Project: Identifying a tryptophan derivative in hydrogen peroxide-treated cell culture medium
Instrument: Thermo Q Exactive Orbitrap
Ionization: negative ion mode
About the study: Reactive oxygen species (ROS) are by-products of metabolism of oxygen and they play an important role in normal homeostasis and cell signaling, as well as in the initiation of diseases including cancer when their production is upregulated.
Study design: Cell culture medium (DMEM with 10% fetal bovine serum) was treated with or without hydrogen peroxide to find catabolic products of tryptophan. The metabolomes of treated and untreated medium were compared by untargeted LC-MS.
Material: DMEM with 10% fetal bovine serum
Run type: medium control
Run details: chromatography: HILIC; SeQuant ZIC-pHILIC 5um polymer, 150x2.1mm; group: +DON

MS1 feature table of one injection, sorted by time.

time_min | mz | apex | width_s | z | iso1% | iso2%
1.90 | 209.0576 | 3.0e4 | 40 | - | - | -
1.90 | 125.8984 | 3.0e4 | 49 | - | - | -
1.90 | 220.9359 | 2.9e4 | 99 | - | - | -
1.90 | 285.1107 | 2.6e4 | 18 | - | - | -
1.90 | 158.0588 | 2.6e4 | 15 | - | - | -
1.90 | 106.1191 | 2.4e4 | 22 | - | - | -
1.92 | 201.0888 | 1.7e5 | 102 | - | - | -
1.92 | 164.0569 | 1.6e5 | 102 | - | - | -
1.92 | 140.0455 | 1.5e5 | 153 | - | - | -
1.92 | 164.0456 | 1.4e5 | 102 | - | - | -
1.92 | 132.0386 | 1.3e5 | 112 | - | - | -
1.92 | 257.1156 | 1.2e5 | 22 | - | - | -
1.92 | 109.0507 | 1.2e5 | 107 | - | - | -
1.92 | 139.0615 | 1.2e5 | 152 | - | - | -
1.92 | 217.0838 | 1.1e5 | 151 | - | - | -
1.92 | 146.0462 | 1.1e5 | 76 | - | - | -
1.92 | 115.0502 | 1.0e5 | 98 | - | - | -
1.92 | 160.0700 | 9.6e4 | 52 | - | - | -
1.92 | 125.0709 | 9.0e4 | 60 | - | - | -
1.92 | 178.0614 | 8.9e4 | 170 | - | - | -
1.92 | 270.1110 | 7.7e4 | 96 | - | - | -
1.92 | 177.0410 | 7.7e4 | 109 | - | - | -
1.92 | 93.0447 | 7.4e4 | 60 | - | - | -
1.92 | 176.0458 | 7.2e4 | 24 | - | - | -
1.92 | 206.0678 | 6.9e4 | 96 | - | - | -
1.92 | 254.1159 | 5.9e4 | 24 | - | - | -
1.92 | 218.0679 | 5.9e4 | 43 | - | - | -
1.92 | 253.1206 | 5.8e4 | 55 | - | - | -
1.92 | 111.0382 | 5.6e4 | 152 | - | - | -
1.92 | 96.0444 | 5.3e4 | 134 | - | - | -
1.92 | 203.0569 | 5.3e4 | 107 | - | - | -
1.92 | 217.1091 | 5.2e4 | 25 | - | - | -
1.92 | 119.0478 | 4.9e4 | 142 | - | - | -
1.92 | 156.9422 | 4.8e4 | 18 | - | - | -
1.92 | 217.0920 | 4.7e4 | 47 | - | - | -
1.92 | 254.1046 | 4.6e4 | 24 | - | - | -
1.92 | 83.0105 | 4.5e4 | 28 | - | - | -
1.92 | 202.1092 | 4.4e4 | 94 | - | - | -
1.92 | 221.1040 | 3.8e4 | 89 | - | - | -
1.92 | 238.1093 | 3.8e4 | 28 | - | - | -
1.92 | 216.0523 | 3.7e4 | 39 | - | - | -
1.92 | 105.9808 | 3.7e4 | 24 | - | - | -
1.92 | 280.1317 | 3.6e4 | 22 | - | - | -
1.92 | 247.0947 | 3.6e4 | 52 | - | - | -
1.92 | 166.0807 | 3.2e4 | 61 | - | - | -
1.92 | 116.0342 | 3.0e4 | 97 | - | - | -
1.92 | 905.0664 | 2.9e4 | 13 | - | - | -
1.92 | 257.0793 | 2.7e4 | 15 | - | - | -
1.92 | 308.1269 | 2.7e4 | 24 | - | - | -
1.92 | 99.0441 | 2.3e4 | 25 | - | - | -
1.92 | 126.0549 | 2.3e4 | 28 | - | - | -
1.92 | 92.0083 | 2.0e4 | 18 | - | - | -
1.95 | 152.0819 | 9.8e4 | 103 | - | - | -
1.95 | 149.0710 | 5.9e4 | 97 | - | - | -
1.95 | 87.0189 | 3.3e4 | 94 | - | - | -
1.97 | 69.0083 | 1.8e5 | 99 | - | - | -
1.97 | 166.0613 | 1.8e5 | 109 | - | - | -
1.97 | 170.0464 | 1.5e5 | 40 | - | - | -
1.97 | 155.0354 | 1.5e5 | 46 | - | - | -
1.97 | 67.0290 | 1.5e5 | 96 | - | - | -
1.97 | 147.0302 | 1.4e5 | 103 | - | - | -
1.97 | 142.0400 | 1.4e5 | 103 | - | - | -
1.97 | 193.0724 | 1.3e5 | 106 | - | - | -
1.97 | 241.0841 | 1.3e5 | 103 | - | - | -
1.97 | 94.0400 | 1.3e5 | 162 | - | - | -
1.97 | 205.0725 | 1.2e5 | 68 | - | - | -
1.97 | 192.0883 | 1.1e5 | 32 | - | - | -
1.97 | 226.0731 | 9.2e4 | 28 | - | - | -
1.97 | 154.0612 | 9.1e4 | 156 | - | - | -
1.97 | 147.0554 | 8.7e4 | 60 | - | - | -
1.97 | 175.0981 | 7.6e4 | 21 | - | - | -
1.97 | 181.0723 | 7.1e4 | 99 | - | - | -
1.97 | 256.0952 | 6.9e4 | 25 | - | - | -
1.97 | 148.0700 | 6.4e4 | 154 | - | - | -
1.97 | 174.0858 | 6.2e4 | 39 | - | - | -
1.97 | 153.0660 | 5.8e4 | 106 | - | - | -
1.97 | 148.0870 | 5.4e4 | 32 | - | - | -
1.97 | 186.0414 | 5.1e4 | 100 | - | - | -
1.97 | 83.0378 | 4.9e4 | 10 | - | - | -
1.97 | 125.0458 | 4.1e4 | 103 | - | - | -
1.97 | 85.0032 | 4.1e4 | 46 | - | - | -
1.97 | 77.0134 | 3.6e4 | 25 | - | - | -
1.97 | 93.0196 | 3.3e4 | 49 | - | - | -
1.97 | 283.1312 | 3.3e4 | 18 | - | - | -
1.97 | 222.0629 | 3.3e4 | 35 | - | - | -
1.97 | 102.0086 | 3.2e4 | 11 | - | - | -
1.97 | 194.0928 | 2.7e4 | 21 | - | - | -
1.97 | 188.0652 | 2.5e4 | 29 | - | - | -
1.97 | 150.0411 | 2.5e4 | 18 | - | - | -
1.97 | 292.1318 | 2.5e4 | 10 | - | - | -
1.97 | 194.0677 | 2.3e4 | 15 | - | - | -
1.97 | 155.0817 | 2.2e4 | 11 | - | - | -
1.99 | 320.8956 | 3.5e4 | 15 | - | - | -
1.99 | 155.0704 | 3.1e4 | 11 | - | - | -
1.99 | 150.0678 | 3.0e4 | 8 | - | - | -
2.01 | 206.0463 | 5.2e4 | 141 | - | - | -
2.01 | 184.9672 | 4.3e4 | 36 | - | - | -
2.01 | 94.9627 | 3.1e4 | 155 | - | - | -
2.01 | 235.9533 | 2.8e4 | 23 | - | - | -
2.01 | 140.9645 | 2.6e4 | 28 | - | - | -
